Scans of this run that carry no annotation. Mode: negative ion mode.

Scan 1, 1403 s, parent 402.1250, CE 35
idx, mass/charge, INTENSITY
1, 384.1665, 51
2, 358.2354, 37
3, 355.9418, 100
4, 341.8062, 38
5, 340.3195, 17
6, 312.0927, 35
7, 292.2032, 17
8, 243.2147, 37
9, 181.1268, 9
10, 167.0067, 9

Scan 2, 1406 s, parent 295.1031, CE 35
idx, mass/charge, INTENSITY
1, 251.0456, 31
2, 249.1591, 19
3, 224.9896, 70
4, 181.2030, 5
5, 179.0357, 100
6, 142.8656, 16
7, 133.0339, 6
8, 118.9423, 12
9, 112.9448, 7
10, 88.9798, 5

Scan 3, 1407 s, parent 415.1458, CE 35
idx, mass/charge, INTENSITY
1, 369.2871, 100
2, 339.2806, 7

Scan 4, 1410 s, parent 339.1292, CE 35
idx, mass/charge, INTENSITY
1, 293.1462, 3
2, 207.0582, 100
3, 161.0116, 7
4, 100.9996, 2

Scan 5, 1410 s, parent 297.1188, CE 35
idx, mass/charge, INTENSITY
1, 251.0944, 100

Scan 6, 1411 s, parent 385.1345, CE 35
idx, mass/charge, INTENSITY
1, 340.2444, 100
2, 339.2149, 7

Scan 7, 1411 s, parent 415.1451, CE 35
idx, mass/charge, INTENSITY
1, 369.1819, 100
2, 339.1711, 5

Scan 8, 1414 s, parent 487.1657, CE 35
idx, mass/charge, INTENSITY
1, 468.8680, 100
2, 443.3503, 58
3, 442.2914, 44
4, 441.3839, 62
5, 421.1654, 39
6, 371.2991, 56
7, 339.2883, 50
8, 260.9156, 48
9, 177.1012, 43
10, 146.9901, 69

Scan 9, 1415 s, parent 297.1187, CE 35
idx, mass/charge, INTENSITY
1, 251.1626, 100

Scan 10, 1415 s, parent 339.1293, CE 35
idx, mass/charge, INTENSITY
1, 293.1431, 3
2, 207.0390, 100
3, 160.9317, 7

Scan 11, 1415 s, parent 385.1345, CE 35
idx, mass/charge, INTENSITY
1, 340.2623, 100
2, 339.2097, 9

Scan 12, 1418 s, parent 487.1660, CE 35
idx, mass/charge, INTENSITY
1, 469.2143, 38
2, 467.5422, 10
3, 458.9802, 7
4, 441.2495, 100
5, 440.4325, 71
6, 413.3078, 8
7, 368.2608, 13
8, 339.3502, 17
9, 270.0825, 9
10, 147.0502, 28

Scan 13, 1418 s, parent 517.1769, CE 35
idx, mass/charge, INTENSITY
1, 499.1889, 100
2, 473.0592, 15
3, 471.4933, 26
4, 441.2913, 14
5, 398.9065, 12
6, 369.0709, 99
7, 341.1779, 74
8, 289.1415, 20
9, 239.1765, 9
10, 180.1541, 7

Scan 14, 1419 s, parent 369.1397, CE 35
idx, mass/charge, INTENSITY
1, 207.1289, 100
2, 161.0311, 31
3, 158.8808, 3
4, 142.9674, 4
5, 112.9238, 7

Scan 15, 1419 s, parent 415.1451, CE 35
idx, mass/charge, INTENSITY
1, 370.2576, 100
2, 369.3645, 11

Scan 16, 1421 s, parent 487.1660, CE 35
idx, mass/charge, INTENSITY
1, 470.4935, 16
2, 469.2299, 22
3, 441.4782, 20
4, 440.8779, 49
5, 440.2309, 100
6, 411.0278, 14
7, 339.2452, 23
8, 322.7780, 43
9, 187.0632, 14
10, 147.0804, 21

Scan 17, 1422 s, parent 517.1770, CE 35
idx, mass/charge, INTENSITY
1, 499.4018, 64
2, 483.1530, 69
3, 468.1975, 35
4, 435.0915, 21
5, 430.2403, 32
6, 369.2606, 100
7, 341.1706, 43
8, 336.9739, 32
9, 147.1490, 17

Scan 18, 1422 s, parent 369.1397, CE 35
idx, mass/charge, INTENSITY
1, 207.0343, 100
2, 160.9619, 32
3, 159.0222, 5
4, 142.9132, 3
5, 113.0468, 5

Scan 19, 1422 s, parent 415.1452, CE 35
idx, mass/charge, INTENSITY
1, 372.2789, 3
2, 370.2122, 100
3, 369.3527, 12

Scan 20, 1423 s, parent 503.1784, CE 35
idx, mass/charge, INTENSITY
1, 485.1154, 69
2, 456.9059, 100
3, 397.0938, 20
4, 396.3365, 26
5, 387.2565, 13
6, 385.4302, 16
7, 384.1825, 19
8, 376.1251, 15
9, 340.3332, 25
10, 307.2110, 16

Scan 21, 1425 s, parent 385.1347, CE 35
idx, mass/charge, INTENSITY
1, 339.1745, 100

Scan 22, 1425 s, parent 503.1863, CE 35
idx, mass/charge, INTENSITY
1, 484.2852, 40
2, 483.5020, 53
3, 459.5639, 25
4, 456.2560, 65
5, 443.1046, 43
6, 389.3132, 100
7, 387.3289, 25
8, 357.2203, 35
9, 342.9022, 19
10, 339.1071, 48

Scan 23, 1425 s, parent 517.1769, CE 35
idx, mass/charge, INTENSITY
1, 499.2412, 100
2, 497.4743, 19
3, 473.2446, 21
4, 471.0912, 30
5, 427.3272, 16
6, 369.2612, 17
7, 331.1613, 17
8, 261.1299, 12
9, 210.1948, 10
10, 147.0402, 8

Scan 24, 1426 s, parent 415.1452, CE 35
idx, mass/charge, INTENSITY
1, 372.0696, 7
2, 370.2075, 100
3, 306.1440, 2
4, 259.9709, 3

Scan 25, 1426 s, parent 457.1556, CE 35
idx, mass/charge, INTENSITY
1, 439.4949, 10
2, 413.3004, 29
3, 412.6556, 12
4, 411.1535, 53
5, 369.2054, 100
6, 341.1424, 51
7, 306.2913, 7
8, 295.2079, 24
9, 248.8722, 11
10, 179.0502, 11

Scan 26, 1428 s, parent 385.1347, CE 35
idx, mass/charge, INTENSITY
1, 339.1561, 100

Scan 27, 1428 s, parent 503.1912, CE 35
idx, mass/charge, INTENSITY
1, 484.9910, 44
2, 473.0771, 46
3, 456.8434, 100
4, 456.0923, 70
5, 440.2442, 39
6, 416.9074, 44
7, 413.2617, 39
8, 403.1499, 33
9, 369.1880, 53
10, 341.0282, 84

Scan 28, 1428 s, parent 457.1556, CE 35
idx, mass/charge, INTENSITY
1, 439.4087, 76
2, 413.4867, 34
3, 411.1341, 59
4, 385.0163, 34
5, 369.2082, 98
6, 341.1213, 100
7, 339.2437, 23
8, 313.2683, 37
9, 305.0323, 18
10, 142.8800, 19

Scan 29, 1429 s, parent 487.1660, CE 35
idx, mass/charge, INTENSITY
1, 470.4309, 30
2, 443.6945, 38
3, 442.5046, 100
4, 426.3084, 20
5, 371.2024, 35
6, 343.1979, 72
7, 324.0991, 21
8, 307.7004, 15
9, 306.2352, 28
10, 147.0153, 15

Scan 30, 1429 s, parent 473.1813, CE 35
idx, mass/charge, INTENSITY
1, 455.2684, 56
2, 454.4651, 42
3, 443.3126, 8
4, 427.0715, 100
5, 413.2929, 20
6, 389.1542, 12
7, 356.3942, 13
8, 269.1314, 10
9, 194.9684, 20
10, 132.9958, 25

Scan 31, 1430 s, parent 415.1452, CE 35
idx, mass/charge, INTENSITY
1, 369.1974, 100

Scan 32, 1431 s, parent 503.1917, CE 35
idx, mass/charge, INTENSITY
1, 486.4800, 14
2, 485.0710, 100
3, 443.0531, 28
4, 412.3552, 13
5, 369.3767, 29
6, 321.7218, 31
7, 309.1359, 32
8, 306.0358, 16
9, 222.1107, 15
10, 202.0753, 16

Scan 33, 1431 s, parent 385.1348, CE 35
idx, mass/charge, INTENSITY
1, 339.1686, 100

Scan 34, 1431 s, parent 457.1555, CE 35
idx, mass/charge, INTENSITY
1, 439.4427, 62
2, 438.6513, 19
3, 413.3882, 20
4, 410.9972, 51
5, 369.3242, 42
6, 341.2916, 100
7, 340.4159, 36
8, 339.1876, 21
9, 312.9244, 14
10, 279.2172, 25

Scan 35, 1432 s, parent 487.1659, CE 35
idx, mass/charge, INTENSITY
1, 470.3481, 24
2, 469.3940, 18
3, 444.4059, 24
4, 427.2039, 18
5, 391.9501, 18
6, 369.2323, 100
7, 354.0738, 30
8, 330.2414, 35
9, 291.9628, 24
10, 182.8749, 18

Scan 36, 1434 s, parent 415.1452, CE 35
idx, mass/charge, INTENSITY
1, 369.1867, 100

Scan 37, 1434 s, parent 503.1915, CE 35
idx, mass/charge, INTENSITY
1, 485.4869, 54
2, 484.7699, 100
3, 483.3647, 44
4, 458.7940, 86
5, 457.0688, 80
6, 407.2497, 45
7, 389.8167, 36
8, 369.3193, 51
9, 330.1152, 41
10, 322.2718, 78

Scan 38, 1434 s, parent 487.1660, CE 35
idx, mass/charge, INTENSITY
1, 470.1328, 85
2, 469.2983, 45
3, 443.5367, 36
4, 426.3581, 39
5, 372.6759, 86
6, 371.3067, 41
7, 343.6724, 52
8, 325.3639, 100
9, 322.9630, 52
10, 291.9865, 60

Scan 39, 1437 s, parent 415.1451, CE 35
idx, mass/charge, INTENSITY
1, 369.1835, 100

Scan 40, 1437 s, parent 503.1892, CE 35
idx, mass/charge, INTENSITY
1, 485.1289, 100
2, 457.0680, 15
3, 413.1180, 35
4, 401.3044, 24
5, 384.8445, 16
6, 384.1969, 17
7, 360.2902, 17
8, 328.9913, 16
9, 322.1169, 16
10, 174.8470, 23

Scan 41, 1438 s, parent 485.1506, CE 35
idx, mass/charge, INTENSITY
1, 440.9645, 4
2, 439.2643, 10
3, 400.1465, 3
4, 369.2707, 100
5, 351.2242, 3
6, 341.1743, 2
7, 305.0502, 9

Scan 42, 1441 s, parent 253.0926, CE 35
idx, mass/charge, INTENSITY
1, 233.1414, 2
2, 207.0726, 100
3, 179.1720, 5
4, 160.0028, 2
5, 115.0148, 10

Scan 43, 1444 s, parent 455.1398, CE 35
idx, mass/charge, INTENSITY
1, 437.1972, 3
2, 419.2051, 2
3, 409.2185, 7
4, 379.1063, 3
5, 370.1050, 3
6, 369.3405, 6
7, 344.1051, 5
8, 339.2474, 100
9, 338.1286, 4
10, 307.1261, 3

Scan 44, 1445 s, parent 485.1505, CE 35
idx, mass/charge, INTENSITY
1, 467.8107, 3
2, 441.1411, 3
3, 439.2992, 4
4, 438.0180, 3
5, 369.2337, 100
6, 331.1556, 5
7, 306.3373, 2

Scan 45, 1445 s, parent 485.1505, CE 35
idx, mass/charge, INTENSITY
1, 469.5322, 29
2, 468.8257, 94
3, 441.0989, 42
4, 398.4305, 16
5, 371.8015, 21
6, 371.0836, 46
7, 370.3939, 100
8, 341.2213, 19
9, 339.2182, 19
10, 243.1225, 15

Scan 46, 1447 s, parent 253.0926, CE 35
idx, mass/charge, INTENSITY
1, 235.0417, 7
2, 207.0716, 100
3, 179.1326, 5
4, 160.9294, 5
5, 114.8676, 18
6, 95.9458, 3

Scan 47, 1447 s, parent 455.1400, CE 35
idx, mass/charge, INTENSITY
1, 437.2351, 2
2, 417.2779, 3
3, 411.1675, 4
4, 409.0581, 10
5, 383.1227, 6
6, 370.3772, 3
7, 341.1871, 6
8, 339.1586, 100

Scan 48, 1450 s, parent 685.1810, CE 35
idx, mass/charge, INTENSITY
1, 667.2097, 100
2, 625.1881, 92
3, 581.2188, 22
4, 539.1439, 6
5, 521.2669, 16
6, 479.1870, 3
7, 362.9873, 5
8, 345.1854, 6
9, 321.0184, 6
10, 303.0898, 7

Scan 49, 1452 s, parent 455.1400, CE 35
idx, mass/charge, INTENSITY
1, 439.0103, 2
2, 411.1459, 9
3, 341.2017, 100
4, 340.3438, 7

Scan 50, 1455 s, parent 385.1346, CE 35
idx, mass/charge, INTENSITY
1, 339.1576, 100

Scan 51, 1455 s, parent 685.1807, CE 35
idx, mass/charge, INTENSITY
1, 667.1907, 100
2, 625.1877, 33
3, 581.2171, 18
4, 539.1197, 8
5, 521.2792, 24
6, 363.1678, 4
7, 345.0843, 6
8, 321.0862, 6
9, 303.0307, 5
10, 217.0821, 2

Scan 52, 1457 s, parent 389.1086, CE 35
idx, mass/charge, INTENSITY
1, 371.1535, 20
2, 343.1756, 100
3, 342.2827, 10
4, 328.9728, 7
5, 273.1180, 10
6, 227.0354, 19
7, 208.9176, 12
8, 142.9855, 17
9, 118.9713, 20
10, 113.0228, 15

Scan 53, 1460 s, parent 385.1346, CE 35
idx, mass/charge, INTENSITY
1, 339.1598, 100

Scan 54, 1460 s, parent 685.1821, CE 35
idx, mass/charge, INTENSITY
1, 667.1738, 100
2, 625.2466, 19
3, 581.3004, 16
4, 539.1832, 6
5, 521.2682, 21
6, 363.0997, 5
7, 345.0848, 5
8, 321.0974, 5
9, 303.0786, 6

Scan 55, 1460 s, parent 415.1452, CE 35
idx, mass/charge, INTENSITY
1, 369.1595, 100

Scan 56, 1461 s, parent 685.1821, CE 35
idx, mass/charge, INTENSITY
1, 668.2110, 77
2, 667.2145, 100
3, 626.2598, 13
4, 625.2394, 14
5, 582.2375, 16
6, 581.2919, 21
7, 539.1368, 10
8, 522.2294, 14
9, 521.2483, 20
10, 321.1576, 9

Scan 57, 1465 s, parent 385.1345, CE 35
idx, mass/charge, INTENSITY
1, 339.1866, 100

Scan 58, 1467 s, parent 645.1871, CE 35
idx, mass/charge, INTENSITY
1, 603.2137, 9
2, 585.2742, 100
3, 567.2973, 32
4, 525.2109, 2
5, 513.3041, 43
6, 471.3435, 3
7, 453.3011, 10
8, 435.1847, 3
9, 381.1324, 3

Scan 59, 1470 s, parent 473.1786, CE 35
idx, mass/charge, INTENSITY
1, 455.0467, 21
2, 428.4727, 6
3, 426.9659, 100
4, 410.2146, 6
5, 409.0063, 9
6, 389.2254, 23
7, 339.2838, 11
8, 306.0966, 6
9, 265.1226, 10
10, 132.8878, 43

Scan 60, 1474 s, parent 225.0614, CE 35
idx, mass/charge, INTENSITY
1, 207.1692, 5
2, 178.9537, 100

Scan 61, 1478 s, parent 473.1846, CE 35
idx, mass/charge, INTENSITY
1, 455.3678, 6
2, 427.1363, 100
3, 401.3968, 5
4, 389.1508, 15
5, 382.8149, 7
6, 341.3042, 11
7, 336.7302, 7
8, 264.9272, 13
9, 211.0897, 4
10, 132.9026, 23

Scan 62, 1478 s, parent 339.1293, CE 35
idx, mass/charge, INTENSITY
1, 293.1186, 3
2, 233.1482, 2
3, 207.0264, 100
4, 161.0346, 8

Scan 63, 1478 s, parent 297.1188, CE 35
idx, mass/charge, INTENSITY
1, 251.1085, 100

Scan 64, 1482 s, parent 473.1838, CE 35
idx, mass/charge, INTENSITY
1, 455.4691, 19
2, 454.7308, 19
3, 434.2636, 27
4, 427.3457, 100
5, 389.0832, 23
6, 339.2500, 33
7, 308.8612, 11
8, 287.3471, 14
9, 265.0564, 26
10, 132.9783, 31

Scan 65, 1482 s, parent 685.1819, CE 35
idx, mass/charge, INTENSITY
1, 667.2181, 100
2, 625.2487, 6
3, 581.2940, 14
4, 539.2283, 8
5, 521.1625, 22
6, 363.0679, 3
7, 345.0616, 5
8, 321.0616, 5
9, 303.1497, 5

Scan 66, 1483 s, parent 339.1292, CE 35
idx, mass/charge, INTENSITY
1, 293.1627, 4
2, 207.0532, 100
3, 160.9543, 7

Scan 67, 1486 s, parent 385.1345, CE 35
idx, mass/charge, INTENSITY
1, 339.1627, 100

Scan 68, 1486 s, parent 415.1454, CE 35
idx, mass/charge, INTENSITY
1, 379.3167, 44
2, 369.3820, 65
3, 353.3313, 38
4, 323.2137, 45
5, 297.9992, 46
6, 282.2656, 57
7, 265.1664, 65
8, 236.9743, 94
9, 198.9481, 29
10, 193.0829, 100

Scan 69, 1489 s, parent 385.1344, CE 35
idx, mass/charge, INTENSITY
1, 339.1597, 100

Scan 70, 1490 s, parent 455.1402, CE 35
idx, mass/charge, INTENSITY
1, 409.3036, 3
2, 339.2457, 100

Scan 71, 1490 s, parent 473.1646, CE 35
idx, mass/charge, INTENSITY
1, 455.3615, 42
2, 454.0631, 7
3, 427.1712, 100
4, 425.1911, 11
5, 369.3009, 9
6, 341.1239, 9
7, 340.3780, 16
8, 339.0941, 10
9, 305.9904, 16
10, 132.9851, 49

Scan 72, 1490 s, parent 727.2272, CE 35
idx, mass/charge, INTENSITY
1, 387.0994, 100
2, 224.9737, 4

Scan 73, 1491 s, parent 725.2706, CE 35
idx, mass/charge, INTENSITY
1, 705.1759, 100
2, 629.4237, 7
3, 594.4189, 6
4, 572.0369, 5
5, 553.7774, 5
6, 517.2546, 11
7, 475.1867, 13
8, 447.1192, 2
9, 383.0642, 3
10, 306.2220, 9

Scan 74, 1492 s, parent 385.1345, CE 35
idx, mass/charge, INTENSITY
1, 339.1449, 100

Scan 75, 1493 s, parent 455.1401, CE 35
idx, mass/charge, INTENSITY
1, 409.1416, 3
2, 339.2563, 100

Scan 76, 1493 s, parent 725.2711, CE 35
idx, mass/charge, INTENSITY
1, 705.3126, 100
2, 704.4411, 39
3, 695.4849, 8
4, 565.3826, 4
5, 525.5601, 10
6, 446.2675, 4
7, 418.5106, 12
8, 385.2813, 7
9, 384.1385, 6
10, 352.3067, 6

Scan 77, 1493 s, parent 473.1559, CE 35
idx, mass/charge, INTENSITY
1, 455.3362, 100
2, 454.2969, 11
3, 453.3802, 31
4, 443.4688, 9
5, 429.3732, 12
6, 427.1308, 26
7, 394.3117, 23
8, 268.9569, 24
9, 158.1454, 11
10, 132.9988, 38

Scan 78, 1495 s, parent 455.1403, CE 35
idx, mass/charge, INTENSITY
1, 339.2369, 100

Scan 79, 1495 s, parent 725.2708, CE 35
idx, mass/charge, INTENSITY
1, 707.5049, 4
2, 706.1826, 4
3, 705.3381, 100
4, 704.4760, 38
5, 681.1453, 6
6, 645.3409, 6
7, 525.3746, 5
8, 517.1605, 7
9, 385.3036, 4
10, 383.2676, 5

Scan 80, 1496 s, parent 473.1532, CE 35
idx, mass/charge, INTENSITY
1, 455.1232, 63
2, 427.2899, 100
3, 389.2639, 17
4, 379.3764, 12
5, 357.1508, 18
6, 356.1244, 16
7, 340.3818, 22
8, 339.2088, 14
9, 306.2687, 24
10, 133.0974, 85

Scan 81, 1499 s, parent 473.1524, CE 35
idx, mass/charge, INTENSITY
1, 455.2210, 24
2, 453.0997, 10
3, 445.3231, 10
4, 427.3438, 100
5, 410.0639, 9
6, 383.3399, 11
7, 381.3648, 6
8, 307.3678, 11
9, 305.9940, 13
10, 133.0035, 21

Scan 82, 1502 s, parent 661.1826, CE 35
idx, mass/charge, INTENSITY
1, 643.3384, 30
2, 629.2382, 100
3, 619.2864, 11
4, 601.3558, 15
5, 585.3337, 45
6, 567.3267, 14
7, 513.2020, 21
8, 495.3000, 5
9, 471.2404, 74
10, 453.2701, 7

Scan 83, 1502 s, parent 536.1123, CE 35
idx, mass/charge, INTENSITY
1, 518.2501, 98
2, 502.2531, 56
3, 484.2858, 24
4, 470.3029, 100
5, 452.2260, 44
6, 407.0706, 28
7, 383.2958, 16
8, 373.1834, 28
9, 341.2382, 30
10, 254.1106, 19

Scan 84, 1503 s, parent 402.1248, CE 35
idx, mass/charge, INTENSITY
1, 384.3431, 18
2, 383.3810, 14
3, 366.3081, 100
4, 355.8736, 14
5, 328.0920, 12
6, 326.3976, 18
7, 318.0213, 8
8, 313.9016, 24
9, 282.0852, 19
10, 271.8714, 22

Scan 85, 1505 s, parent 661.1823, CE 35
idx, mass/charge, INTENSITY
1, 643.2154, 26
2, 629.2610, 100
3, 619.3364, 10
4, 601.2411, 11
5, 585.3958, 41
6, 567.3444, 13
7, 513.3395, 20
8, 495.3146, 6
9, 471.2147, 68
10, 453.2984, 9

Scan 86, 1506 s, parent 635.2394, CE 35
idx, mass/charge, INTENSITY
1, 591.2347, 3
2, 295.1579, 100

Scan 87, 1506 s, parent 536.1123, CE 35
idx, mass/charge, INTENSITY
1, 518.1390, 100
2, 502.2090, 51
3, 484.2562, 22
4, 470.3033, 92
5, 452.1566, 46
6, 407.1495, 30
7, 373.1694, 36
8, 341.1053, 32
9, 323.2773, 14
10, 254.1850, 18

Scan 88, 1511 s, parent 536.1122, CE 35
idx, mass/charge, INTENSITY
1, 518.1238, 90
2, 502.1468, 52
3, 484.1926, 27
4, 470.2866, 100
5, 452.2928, 38
6, 407.2184, 27
7, 373.1371, 31
8, 341.1538, 35
9, 323.2179, 13
10, 254.0474, 17

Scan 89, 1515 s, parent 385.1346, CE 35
idx, mass/charge, INTENSITY
1, 339.1843, 100

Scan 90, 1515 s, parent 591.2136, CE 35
idx, mass/charge, INTENSITY
1, 573.3204, 22
2, 555.1983, 18
3, 545.1689, 8
4, 531.1058, 6
5, 529.3521, 9
6, 501.3652, 14
7, 487.3247, 7
8, 427.4532, 5
9, 295.1982, 100
10, 281.2656, 8

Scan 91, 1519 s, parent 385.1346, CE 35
idx, mass/charge, INTENSITY
1, 339.1419, 100

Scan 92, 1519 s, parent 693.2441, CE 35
idx, mass/charge, INTENSITY
1, 397.2596, 100
2, 295.1108, 5

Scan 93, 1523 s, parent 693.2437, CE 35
idx, mass/charge, INTENSITY
1, 647.3569, 3
2, 397.1979, 100
3, 295.2193, 10

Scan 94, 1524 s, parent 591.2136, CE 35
idx, mass/charge, INTENSITY
1, 573.5355, 7
2, 572.6113, 9
3, 554.9029, 6
4, 547.0096, 8
5, 543.0871, 4
6, 505.0723, 4
7, 447.0541, 4
8, 427.2972, 6
9, 295.1741, 100
10, 281.1390, 6

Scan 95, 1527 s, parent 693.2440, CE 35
idx, mass/charge, INTENSITY
1, 397.2524, 100
2, 295.1119, 13

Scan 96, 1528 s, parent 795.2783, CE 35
idx, mass/charge, INTENSITY
1, 460.1332, 2
2, 397.2432, 100

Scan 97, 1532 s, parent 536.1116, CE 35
idx, mass/charge, INTENSITY
1, 518.1961, 67
2, 502.3104, 48
3, 484.2687, 16
4, 470.3321, 100
5, 452.2157, 29
6, 407.0983, 18
7, 373.0985, 24
8, 341.2554, 26
9, 323.2267, 13
10, 254.1825, 18

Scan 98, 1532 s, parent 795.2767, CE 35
idx, mass/charge, INTENSITY
1, 583.4096, 2
2, 461.0547, 4
3, 397.3153, 100

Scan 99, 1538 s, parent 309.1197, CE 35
idx, mass/charge, INTENSITY
1, 273.2115, 4
2, 263.1318, 53
3, 245.1907, 46
4, 243.1307, 22
5, 239.2393, 4
6, 217.1654, 100
7, 179.0676, 7
8, 146.0103, 57
9, 143.1039, 6
10, 113.0593, 4

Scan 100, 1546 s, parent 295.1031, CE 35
idx, mass/charge, INTENSITY
1, 251.1552, 100

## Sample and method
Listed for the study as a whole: Petroselinum crispum, blank sample
Instrument: LTQ-FT (Thermo Fisher Scientific)
Sample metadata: cultivar: Paramount; tissue: shoot; treatment: cultivation shelf grown; organism: Petroselinum crispum
Data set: LC-MS analysis of parsley
Accession: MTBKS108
